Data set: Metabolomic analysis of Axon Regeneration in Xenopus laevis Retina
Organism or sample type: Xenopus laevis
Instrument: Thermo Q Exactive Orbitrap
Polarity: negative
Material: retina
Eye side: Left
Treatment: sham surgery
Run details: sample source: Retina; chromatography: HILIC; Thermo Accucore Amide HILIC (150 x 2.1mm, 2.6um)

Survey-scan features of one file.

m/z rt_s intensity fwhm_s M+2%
214.1346 798 5.6e3 4 -
140.9118 798 5.6e3 4 -
186.1031 798 5.4e3 4 -
200.1188 798 5.2e3 5 -
135.9700 798 4.7e3 4 -
235.0835 806 4.1e4 3 -
136.8621 806 3.8e4 3 -
259.8164 806 3.1e4 3 -
180.9724 806 2.6e4 3 -
105.0180 806 2.5e4 6 -
161.8415 806 2.2e4 3 -
381.1604 806 1.9e4 3 -
127.0002 806 1.7e4 3 -
248.9606 806 1.7e4 3 -
159.8443 806 1.6e4 4 -
123.9010 806 1.5e4 8 -
188.8970 806 1.3e4 4 -
140.9118 806 1.2e4 3 -
214.1347 806 1.2e4 4 -
148.0064 806 1.2e4 4 -
186.1031 806 1.0e4 3 -
286.0812 806 1.0e4 4 -
135.9700 806 9.3e3 3 -
200.1189 806 9.2e3 5 -
119.9459 806 8.1e3 3 -
203.7986 806 7.8e3 4 -
116.9274 806 7.7e3 4 -
190.8940 806 7.6e3 4 -
116.0028 806 7.5e3 5 -
129.9748 806 7.3e3 3 -
166.9148 806 7.3e3 4 -
182.0219 806 7.1e3 6 -
383.1575 806 6.6e3 6 -
421.2271 806 6.5e3 3 -
136.8907 806 6.2e3 6 -
173.0844 806 6.2e3 6 -
228.9939 806 5.8e3 4 -
250.1117 806 5.6e3 10 -
169.8328 806 5.2e3 5 -
236.0959 806 4.9e3 6 -
167.8360 806 4.9e3 6 -
168.9118 806 4.8e3 7 -
240.0047 806 4.6e3 8 -
199.0350 806 3.6e3 5 -
104.9526 806 3.3e3 5 -
163.9878 806 2.9e3 4 -
184.0190 806 2.9e3 13 -
156.0558 806 2.8e3 6 -
87.7206 806 1.9e3 10 -
207.8364 807 3.7e4 6 -
102.9556 807 3.4e4 3 -
92.9268 807 3.1e4 6 -
128.9585 807 2.7e4 3 -
158.8459 807 2.6e4 3 -
119.0339 807 2.0e4 3 -
94.9238 807 1.9e4 8 -
93.0067 807 1.9e4 4 -
187.8605 807 1.4e4 6 -
166.8324 807 1.3e4 7 -
107.9927 807 1.2e4 6 -
136.8609 807 1.1e4 3 -
209.8334 807 1.1e4 6 -
158.9902 807 9.0e3 5 -
170.8701 807 8.8e3 7 -
189.8575 807 8.7e3 6 -
170.9435 807 7.3e3 5 -
194.9882 807 6.3e3 5 -
190.9279 807 6.2e3 6 -
169.8732 807 5.6e3 6 -
172.8672 807 5.6e3 5 -
113.9878 807 4.8e3 3 -
125.8981 807 4.7e3 7 -
89.0231 807 4.2e3 6 -
171.8703 807 2.3e3 8 -
789.4960 807 2.3e3 13 -
70.9448 807 2.0e3 8 -
87.7209 808 2.0e3 15 -
87.7213 813 2.3e3 7 -
193.8151 814 4.0e4 4 -
134.8651 814 4.0e4 4 -
92.0058 814 3.8e4 4 -
205.8394 814 3.6e4 4 -
235.0836 814 3.5e4 4 -
207.8364 814 3.3e4 4 -
136.8621 814 2.6e4 4 -
92.9268 814 2.5e4 6 -
180.9725 814 2.0e4 4 -
94.9239 814 1.7e4 6 -
161.8415 814 1.6e4 4 -
158.8460 814 1.5e4 4 -
119.0339 814 1.5e4 4 -
134.8936 814 1.4e4 8 -
93.0067 814 1.4e4 4 -
94.9894 814 1.4e4 6 -
127.0003 814 1.1e4 4 -
136.8610 814 1.0e4 4 -
209.8335 814 9.7e3 4 -
248.9606 814 9.3e3 4 -
107.9927 814 8.9e3 4 -
186.1031 814 8.7e3 4 -
166.8325 814 7.8e3 4 -
182.0220 814 7.6e3 4 -
187.8605 814 7.2e3 4 -
129.9748 814 6.9e3 4 -
153.8677 814 6.7e3 9 -
116.0028 814 6.3e3 13 -
280.0703 814 5.9e3 4 -
117.9999 814 5.5e3 10 -
789.4743 814 1.9e3 24 -
213.9702 814 1.9e3 7 -
87.7230 814 1.7e3 17 -
134.8639 818 3.6e4 4 -
193.8150 818 2.5e4 4 -
198.8078 818 8.7e3 4 -
162.8408 818 3.8e3 7 -
171.8310 818 2.1e3 12 -
84.9499 820 2.2e4 5 -
248.9606 820 1.4e4 4 -
194.9882 820 4.0e3 5 -
332.9223 820 2.5e3 16 -
259.8165 821 4.0e4 3 -
136.8621 821 3.7e4 3 -
235.0836 821 3.3e4 6 -
161.8415 821 2.9e4 3 -
180.9725 821 2.8e4 4 -
128.9586 821 2.6e4 3 -
159.8444 821 2.3e4 3 -
123.9011 821 2.1e4 3 -
258.0467 821 1.9e4 5 -
158.8459 821 1.8e4 3 -
209.8335 821 1.8e4 5 -
127.0003 821 1.6e4 3 -
381.1604 821 1.5e4 12 -
163.8386 821 1.5e4 3 -
136.8610 821 1.4e4 3 -
92.0058 821 1.4e4 3 -
223.8493 821 1.3e4 3 -
92.9268 821 1.3e4 3 -
140.9118 821 1.3e4 4 -
286.0812 821 1.2e4 5 -
187.8605 821 1.1e4 4 -
119.0339 821 1.1e4 4 -
166.8325 821 9.7e3 6 -
148.0065 821 8.6e3 7 -
125.8993 821 8.6e3 4 -
124.0064 821 8.5e3 5 -
129.9748 821 8.1e3 3 -
118.9297 821 7.8e3 3 -
200.1189 821 7.6e3 7 -
186.1031 821 7.3e3 6 -
135.9701 821 7.1e3 5 -
214.1347 821 7.0e3 6 -
93.0067 821 6.8e3 4 -
316.9481 821 6.0e3 6 -
167.9310 821 5.9e3 6 -
138.8592 821 5.7e3 12 -
421.2272 821 5.7e3 5 -
142.9089 821 5.2e3 8 -
189.8575 821 5.0e3 6 -
146.9651 821 4.8e3 6 -
238.9317 821 4.1e3 17 -
203.8439 821 2.6e3 3 -
87.7231 821 2.4e3 5 -
789.5019 821 2.2e3 10 -
789.5210 826 1.7e3 7 -
82.9706 827 3.2e4 4 -
128.9585 827 2.0e4 6 -
127.0003 827 1.6e4 7 -
248.9606 827 1.5e4 10 -
129.9748 827 7.1e3 4 -
194.9882 827 6.8e3 13 -
235.0836 828 3.8e4 5 -
161.8415 828 2.8e4 9 -
84.9499 828 2.7e4 5 -
158.8459 828 2.0e4 4 -
196.8109 828 1.9e4 6 -
209.8335 828 1.6e4 9 -
163.8386 828 1.6e4 3 -
136.8610 828 1.3e4 9 -
140.9118 828 1.2e4 5 -
188.8970 828 1.2e4 6 -
119.9459 828 1.1e4 10 -
186.1031 828 9.5e3 5 -
437.6877 828 9.2e3 16 -
177.8442 828 9.2e3 3 -
166.8324 828 8.3e3 9 -
125.8981 828 8.2e3 5 -
179.8414 828 8.2e3 3 -
258.8192 828 7.2e3 16 -
170.9436 828 7.1e3 10 -
256.8220 828 6.8e3 16 -
155.8733 828 6.6e3 7 -
169.8732 828 5.9e3 24 -
279.8670 828 5.9e3 7 -
445.6758 828 5.4e3 7 -
261.8135 828 5.2e3 7 -
104.9527 828 5.1e3 6 -
265.8513 828 4.5e3 7 -
110.8979 828 4.5e3 25 -
172.8672 828 3.6e3 7 -
174.9554 828 3.6e3 7 -
203.9468 828 3.3e3 7 -
157.8621 828 3.3e3 7 -
465.7191 828 2.9e3 12 -
245.9474 828 2.8e3 3 -
344.9794 828 2.5e3 22 -
189.8609 828 2.4e3 16 -
165.8357 828 2.3e3 5 -
87.7251 828 2.1e3 15 -
211.8305 828 2.0e3 7 -
186.8636 828 2.0e3 7 -
243.7554 828 1.7e3 7 -
88.0028 830 1.7e3 12 -
136.8621 831 3.5e4 10 -
180.9725 831 3.0e4 10 -
128.9586 831 2.5e4 8 -
123.9010 831 2.1e4 9 -
119.0339 831 1.4e4 10 -
164.8387 831 1.4e4 7 -
200.1189 831 1.1e4 10 -
421.2271 831 9.7e3 10 -
228.9940 831 5.5e3 12 -
113.9878 831 4.4e3 26 -
179.8397 831 2.1e3 7 -
217.0296 831 1.8e3 7 -
87.7259 831 1.8e3 15 -
159.8444 832 2.7e4 9 -
381.1605 832 2.3e4 7 32
148.0065 832 1.8e4 6 -
116.9274 832 1.8e4 5 -
136.8907 832 1.8e4 6 -
153.8677 832 1.5e4 4 -
214.1346 832 1.5e4 6 -
144.9225 832 1.4e4 4 -
166.9148 832 1.4e4 4 -
162.8416 832 1.4e4 9 -
286.0812 832 1.3e4 14 -
190.8940 832 1.2e4 12 -
142.9089 832 1.1e4 10 -
182.0220 832 1.1e4 10 -
163.8386 832 1.1e4 5 -
168.9118 832 1.1e4 4 -
135.9700 832 1.0e4 6 -
129.9748 832 9.7e3 5 -
155.8648 832 9.3e3 4 -
125.8993 832 8.9e3 8 -
108.9008 832 8.2e3 16 -
173.0844 832 8.0e3 13 -
118.9297 832 7.9e3 9 -
236.0959 832 7.7e3 6 -
280.0703 832 7.4e3 4 -
138.8592 832 7.4e3 5 -
124.0063 832 6.9e3 5 -
278.0732 832 6.6e3 6 -
117.9999 832 6.5e3 8 -
240.0046 832 6.4e3 10 -
253.8269 832 5.8e3 8 -
184.0190 832 5.5e3 6 -
152.8829 832 5.4e3 5 -
316.9481 832 5.4e3 6 -
115.9196 832 5.3e3 4 -
199.0350 832 5.3e3 13 -
262.9764 832 5.3e3 6 -
150.8858 832 5.3e3 5 -
196.9465 832 5.2e3 7 -
211.9730 832 5.2e3 3 -
250.1118 832 5.1e3 10 -
236.0870 832 5.0e3 24 -
231.0709 832 4.9e3 6 -
166.8358 832 4.8e3 13 -
264.9347 832 4.5e3 6 -
282.0673 832 4.5e3 5 -
70.9448 832 4.5e3 9 -
197.0380 832 4.4e3 8 -
242.0017 832 4.2e3 10 -
121.9430 832 4.1e3 6 -
89.0232 832 3.9e3 7 -
156.0559 832 3.7e3 7 -
325.1845 832 3.6e3 5 -
213.9701 832 3.4e3 9 -
163.9879 832 3.3e3 4 -
174.8389 832 3.2e3 15 -
120.9268 832 3.1e3 15 -
298.0967 832 3.0e3 5 -
160.9147 832 2.9e3 27 -
258.9913 832 2.9e3 4 -
298.9432 832 2.8e3 5 -
115.0026 832 2.8e3 6 -
96.9209 832 2.5e3 8 -
171.8302 832 2.5e3 7 -
232.1091 832 2.4e3 17 -
201.0321 832 2.4e3 12 -
214.0485 832 2.4e3 15 -
169.8628 832 2.3e3 14 -
145.9489 832 2.3e3 21 -
260.8162 832 2.2e3 7 -
187.1064 832 2.2e3 10 -
106.0215 832 2.1e3 7 -
132.8992 832 2.1e3 13 -
168.8314 832 2.0e3 17 -
194.9054 832 2.0e3 15 -
164.8992 832 1.9e3 20 -
284.0811 832 1.9e3 15 -
165.9849 832 1.8e3 12 -
105.9593 832 1.8e3 5 -
226.0486 832 1.6e3 6 -
265.1482 832 1.5e3 9 -
193.9180 832 1.4e3 7 -
223.8493 834 1.9e4 5 -
443.6787 834 1.3e4 16 -
469.7130 834 5.3e3 17 -
206.0124 834 3.6e3 6 -
241.7581 834 3.3e3 10 -
182.9880 834 3.1e3 14 -
144.0343 834 2.7e3 19 -
221.0527 834 2.5e3 16 -
128.9319 834 2.2e3 21 -
87.7228 835 2.8e3 5 -
137.8909 835 1.9e3 12 -
258.0467 838 3.0e4 6 -
161.8414 838 2.6e4 3 -
123.9010 838 2.0e4 6 -
162.8413 838 1.6e4 4 -
116.9274 838 1.4e4 7 -
127.0003 838 1.4e4 6 -
248.9606 838 1.3e4 7 -
142.9089 838 1.2e4 6 -
136.8610 838 1.2e4 7 -
186.1031 838 1.1e4 7 -
421.2271 838 9.3e3 7 -
116.0028 838 8.0e3 7 -
280.0703 838 6.7e3 6 -
170.9436 838 5.4e3 9 -
316.9481 838 5.4e3 9 -
138.8592 838 4.7e3 13 -
169.9281 838 4.0e3 17 -
230.0071 838 3.8e3 24 -
158.9383 838 3.3e3 12 -
72.9418 838 3.1e3 24 -
398.9514 838 2.6e3 16 -
252.1088 838 2.4e3 19 -
154.8977 838 1.7e3 9 -
207.8364 839 3.7e4 6 -
164.8354 839 3.6e4 6 -
205.8393 839 3.6e4 6 -
136.8621 839 3.1e4 7 -
259.8165 839 2.7e4 6 -
180.9724 839 2.3e4 7 -
159.8444 839 2.2e4 6 -
164.8387 839 1.6e4 5 -
140.9118 839 1.5e4 5 -
119.9459 839 1.2e4 8 -
209.8334 839 1.1e4 6 -
167.9310 839 1.1e4 7 -
203.7987 839 1.0e4 6 -
163.8385 839 9.3e3 6 -
108.9008 839 6.7e3 6 -
118.9297 839 6.4e3 8 -
171.8313 839 4.0e3 8 -
215.0325 839 3.7e3 7 -
411.6535 839 1.7e3 5 -
134.8638 840 3.8e4 4 -
135.9700 840 8.0e3 4 -
182.0220 840 7.5e3 4 -
233.9182 840 2.5e3 17 -
158.9902 841 8.3e3 9 -
129.9748 841 7.7e3 6 -
125.8992 841 7.2e3 6 -
179.8413 841 5.8e3 5 -
238.9316 841 3.6e3 7 -
279.8669 841 2.7e3 5 -
231.9316 841 2.6e3 7 -
157.8620 841 2.1e3 16 -
127.8963 841 2.0e3 4 -
183.8890 841 1.7e3 5 -
92.9268 843 1.9e4 7 -
102.9557 843 1.8e4 8 -
94.9239 843 1.5e4 7 -
107.9927 843 9.9e3 4 -
94.9893 843 9.1e3 5 -
126.9793 843 2.8e3 9 -
96.9589 843 2.3e3 7 -
96.9209 843 1.7e3 8 -
789.5192 843 1.6e3 12 -
134.8937 847 3.9e4 7 -
166.9148 847 8.4e3 5 -
142.9089 847 6.7e3 5 -
155.8648 847 6.1e3 5 -
135.8938 847 4.6e3 16 -
146.0314 847 2.1e3 7 -
128.9586 848 2.0e4 3 -
123.9010 848 1.6e4 4 -
127.0003 848 1.6e4 3 -
140.9118 848 1.4e4 3 -
248.9606 848 1.4e4 4 -
421.2272 848 1.2e4 4 -
125.8992 848 5.9e3 9 -
211.9731 848 4.3e3 7 -
172.8418 848 2.4e3 9 -
193.8150 852 3.1e4 3 -
